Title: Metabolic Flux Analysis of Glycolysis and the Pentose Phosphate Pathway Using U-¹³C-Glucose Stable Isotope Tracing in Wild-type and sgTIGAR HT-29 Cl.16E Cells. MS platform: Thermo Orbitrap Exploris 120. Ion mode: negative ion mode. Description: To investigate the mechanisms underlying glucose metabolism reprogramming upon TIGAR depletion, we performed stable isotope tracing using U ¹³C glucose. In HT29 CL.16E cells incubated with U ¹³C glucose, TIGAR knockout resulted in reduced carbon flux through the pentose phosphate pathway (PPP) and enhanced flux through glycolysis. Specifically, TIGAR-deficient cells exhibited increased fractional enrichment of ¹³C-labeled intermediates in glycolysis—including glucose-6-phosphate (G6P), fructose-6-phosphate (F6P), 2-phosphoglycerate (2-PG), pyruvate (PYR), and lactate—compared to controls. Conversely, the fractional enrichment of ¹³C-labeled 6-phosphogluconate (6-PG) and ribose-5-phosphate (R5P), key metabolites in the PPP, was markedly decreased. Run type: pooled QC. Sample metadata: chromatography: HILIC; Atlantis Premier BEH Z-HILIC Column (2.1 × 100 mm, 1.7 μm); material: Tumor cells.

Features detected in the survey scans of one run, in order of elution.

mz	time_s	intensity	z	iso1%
551.8747	229	1.5e5	-	-
97.9776	229	1.3e5	-	-
508.8857	230	3.5e5	-	-
981.7437	230	2.4e5	-	-
335.9296	230	1.8e5	-	-
662.7665	230	1.4e5	-	-
455.9217	230	1.3e5	-	-
96.0203	230	4.0e5	-	-
118.0159	230	2.3e5	-	-
144.0315	230	2.3e5	-	-
146.0346	230	2.3e5	-	-
161.0217	230	2.2e5	-	-
1024.8091	230	1.7e5	-	-
534.8837	230	1.5e5	-	-
250.9727	231	5.4e5	-	-
446.9267	231	4.7e5	-	-
544.9040	231	3.8e5	-	-
642.8809	231	2.5e5	-	-
838.8349	231	2.3e5	-	-
78.9590	231	2.2e5	-	-
689.8130	231	2.1e5	-	-
299.0025	231	1.7e5	-	-
312.9327	231	1.6e5	-	-
402.1341	231	1.5e5	-	-
740.8579	231	2.3e5	-	-
964.7678	231	2.3e5	-	-
348.9499	231	2.0e5	-	-
118.0510	231	9.9e5	-	-
112.0516	231	3.1e5	-	-
240.9919	232	1.6e5	-	-
966.7662	232	1.4e5	-	-
810.8819	232	1.2e5	-	-
712.9048	232	2.2e5	-	-
418.9740	233	5.1e5	-	-
516.9510	233	3.4e5	1	14
614.9278	233	3.4e5	1	17
119.0169	233	2.9e5	-	-
868.7907	233	2.1e5	-	-
234.9756	233	2.0e5	-	-
320.9969	233	6.5e5	1	9
670.8372	233	4.1e5	1	21
216.0279	233	3.2e5	-	-
866.7919	233	2.9e5	-	-
392.8800	233	1.5e5	-	-
71.0138	234	4.7e5	-	-
409.0754	234	3.8e5	1	16
768.8143	234	3.7e5	1	22
223.0201	234	3.7e5	-	-
469.0967	234	2.8e5	1	15
85.0295	234	8.8e5	-	-
74.0247	234	7.4e5	-	-
311.0984	234	7.0e5	1	12
223.0283	234	5.4e5	-	-
259.0225	234	5.1e5	-	-
399.1507	234	4.9e5	1	15
235.9736	234	3.1e5	-	-
572.8599	234	2.5e5	1	14
200.0539	234	2.4e5	-	-
195.0445	234	1.8e5	-	-
95.0138	234	1.4e5	-	-
143.0350	234	1.4e5	-	-
221.0307	235	1.2e6	-	-
430.1565	235	3.1e5	-	-
347.0750	235	2.8e5	-	-
298.1296	235	1.7e5	-	-
294.9604	235	1.5e5	-	-
425.0910	235	1.4e5	-	-
850.8178	235	1.3e5	-	-
374.0939	235	1.3e5	-	-
401.1301	235	1.2e5	-	-
159.9653	235	5.2e5	-	-
119.0170	235	4.1e5	1	11
588.8913	235	1.3e5	-	-
490.9142	235	1.3e5	-	-
272.0541	236	4.6e5	-	-
752.8405	236	2.0e5	1	22
392.9374	236	1.8e5	-	-
242.0435	236	1.0e6	-	-
173.0931	236	2.5e5	-	-
132.0302	236	2.1e5	-	-
145.0268	237	2.1e5	-	-
160.0377	237	1.4e5	-	-
161.0217	237	1.4e5	-	-
474.8830	237	1.4e5	-	-
80.0016	237	1.3e5	-	-
654.8633	237	2.2e5	-	-
196.9943	238	1.3e5	-	-
206.0670	238	2.0e5	-	-
736.8668	238	1.3e5	-	-
376.9059	239	1.3e5	-	-
237.0914	239	4.8e5	1	10
556.8861	239	1.6e5	-	-
638.8891	239	1.3e5	-	-
219.0024	240	1.9e5	-	-
105.0193	240	2.7e5	-	-
162.9399	240	2.6e5	-	-
126.9051	240	1.4e5	-	-
116.9725	241	3.3e5	-	-
203.0285	241	4.1e5	-	-
154.9474	241	3.8e5	-	-
